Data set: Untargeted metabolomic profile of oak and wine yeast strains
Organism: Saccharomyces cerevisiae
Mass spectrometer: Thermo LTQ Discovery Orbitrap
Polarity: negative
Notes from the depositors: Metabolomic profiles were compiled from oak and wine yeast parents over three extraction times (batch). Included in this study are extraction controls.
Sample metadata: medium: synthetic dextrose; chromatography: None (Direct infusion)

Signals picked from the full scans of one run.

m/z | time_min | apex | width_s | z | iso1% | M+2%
96.960 | 0.06 | 5.8e5 | 2 | - | - | -
485.789 | 0.06 | 4.2e4 | 3 | - | - | -
307.195 | 0.07 | 1.0e6 | 7 | 1 | 15 | -
367.106 | 0.07 | 8.6e5 | 2 | - | - | -
366.110 | 0.07 | 1.9e5 | 2 | - | - | -
168.028 | 0.07 | 1.7e5 | 2 | - | - | -
323.190 | 0.07 | 1.2e5 | 5 | - | - | -
328.059 | 0.07 | 1.0e5 | 2 | - | - | -
381.232 | 0.07 | 1.0e5 | 3 | - | - | -
153.017 | 0.07 | 9.0e4 | 2 | - | - | -
141.018 | 0.07 | 8.2e4 | 3 | - | - | -
320.988 | 0.07 | 6.0e4 | 2 | - | - | -
352.225 | 0.07 | 5.0e4 | 4 | - | - | -
677.498 | 0.07 | 4.7e4 | 12 | - | - | -
425.259 | 0.07 | 4.4e4 | 3 | - | - | -
293.180 | 0.08 | 5.9e5 | 8 | 1 | 14 | 5
111.009 | 0.08 | 5.4e5 | 3 | - | - | -
279.164 | 0.08 | 4.7e5 | 6 | - | - | -
379.070 | 0.08 | 4.3e5 | 3 | - | - | -
265.148 | 0.08 | 2.9e5 | 8 | - | - | -
178.964 | 0.08 | 2.6e5 | 10 | - | - | -
216.919 | 0.08 | 2.4e5 | 12 | - | - | -
118.943 | 0.08 | 1.7e5 | 7 | - | - | -
238.892 | 0.08 | 1.7e5 | 3 | - | - | -
299.006 | 0.08 | 1.6e5 | 11 | - | - | -
571.290 | 0.08 | 1.2e5 | 10 | - | - | -
360.971 | 0.08 | 1.2e5 | 3 | - | - | -
393.085 | 0.08 | 1.1e5 | 2 | - | - | -
238.985 | 0.08 | 1.0e5 | 4 | - | - | -
190.964 | 0.08 | 9.3e4 | 6 | - | - | -
174.947 | 0.08 | 8.9e4 | 10 | - | - | -
265.996 | 0.08 | 6.5e4 | 3 | - | - | -
87.009 | 0.08 | 6.1e4 | 2 | - | - | -
479.070 | 0.08 | 6.0e4 | 7 | - | - | -
173.105 | 0.08 | 5.8e4 | 2 | - | - | -
309.175 | 0.08 | 5.0e4 | 9 | - | - | -
154.999 | 0.08 | 4.2e4 | 2 | - | - | -
316.205 | 0.08 | 2.5e4 | 4 | - | - | -
356.905 | 0.08 | 2.4e4 | 2 | - | - | -
378.073 | 0.09 | 8.9e4 | 3 | - | - | -
321.064 | 0.09 | 4.6e4 | 2 | - | - | -
216.929 | 0.09 | 4.1e4 | 4 | - | - | -
458.939 | 0.09 | 4.0e4 | 4 | - | - | -
294.038 | 0.09 | 3.5e4 | 9 | - | - | -
272.089 | 0.10 | 9.4e4 | 6 | - | - | -
374.816 | 0.10 | 7.1e4 | 3 | - | - | -
606.075 | 0.10 | 4.9e4 | 4 | - | - | -
383.115 | 0.10 | 3.9e4 | 5 | - | - | -
79.958 | 0.10 | 2.4e6 | 2 | - | - | -
218.906 | 0.10 | 1.7e5 | 8 | - | - | -
680.464 | 0.10 | 4.8e4 | 3 | - | - | -
299.202 | 0.10 | 3.2e4 | 5 | - | - | -
266.152 | 0.10 | 2.9e4 | 7 | - | - | -
316.657 | 0.10 | 2.5e4 | 4 | - | - | -
96.961 | 0.11 | 1.6e7 | 2 | - | - | -
338.989 | 0.11 | 3.1e5 | 9 | - | - | -
336.859 | 0.11 | 2.4e5 | 6 | - | - | -
282.252 | 0.11 | 1.8e5 | 8 | - | - | -
223.029 | 0.11 | 9.5e4 | 9 | - | - | -
81.954 | 0.11 | 7.8e4 | 6 | - | - | -
156.927 | 0.11 | 5.5e4 | 9 | - | - | -
285.272 | 0.11 | 4.5e4 | 9 | - | - | -
275.018 | 0.11 | 4.4e4 | 8 | - | - | -
323.029 | 0.11 | 3.7e4 | 6 | - | - | -
336.328 | 0.11 | 3.1e4 | 7 | - | - | -
313.239 | 0.11 | 2.9e4 | 9 | - | - | -
216.910 | 0.12 | 2.5e6 | 8 | - | - | -
269.213 | 0.12 | 6.1e4 | 10 | - | - | -
117.037 | 0.12 | 5.7e4 | 4 | - | - | -
354.830 | 0.12 | 5.4e4 | 6 | - | - | -
456.809 | 0.12 | 4.5e4 | 5 | - | - | -
317.033 | 0.12 | 3.0e4 | 3 | - | - | -
276.112 | 0.12 | 2.8e4 | 4 | - | - | -
171.140 | 0.13 | 3.6e5 | 8 | 1 | 12 | -
119.035 | 0.13 | 1.7e5 | 11 | - | - | -
143.108 | 0.13 | 1.4e5 | 11 | - | - | -
314.877 | 0.13 | 1.3e5 | 5 | - | - | -
130.088 | 0.13 | 9.1e4 | 5 | - | - | -
116.072 | 0.13 | 9.1e4 | 4 | - | - | -
346.056 | 0.13 | 6.0e4 | 10 | - | - | -
426.023 | 0.13 | 5.9e4 | 9 | - | - | -
138.981 | 0.13 | 5.4e4 | 10 | - | - | -
241.218 | 0.13 | 5.2e4 | 11 | - | - | -
72.994 | 0.13 | 3.5e4 | 2 | - | - | -
96.961 | 0.14 | 1.9e7 | 7 | - | - | -
255.233 | 0.14 | 3.4e6 | 9 | 1 | 14 | -
283.265 | 0.14 | 2.8e6 | 10 | - | - | -
227.202 | 0.14 | 1.9e6 | 6 | 1 | 13 | -
281.249 | 0.14 | 1.2e6 | 8 | - | - | -
98.956 | 0.14 | 9.0e5 | 8 | - | - | -
253.218 | 0.14 | 6.7e5 | 7 | 1 | 16 | -
89.025 | 0.14 | 5.2e5 | 12 | - | - | -
196.924 | 0.14 | 4.2e5 | 5 | - | - | -
71.014 | 0.14 | 3.1e5 | 8 | - | - | -
199.171 | 0.14 | 2.9e5 | 7 | - | - | -
330.851 | 0.14 | 1.7e5 | 4 | - | - | -
91.041 | 0.14 | 1.5e5 | 8 | - | - | -
143.047 | 0.14 | 1.2e5 | 8 | - | - | -
97.960 | 0.14 | 9.8e4 | 8 | - | - | -
325.185 | 0.14 | 9.7e4 | 11 | - | - | -
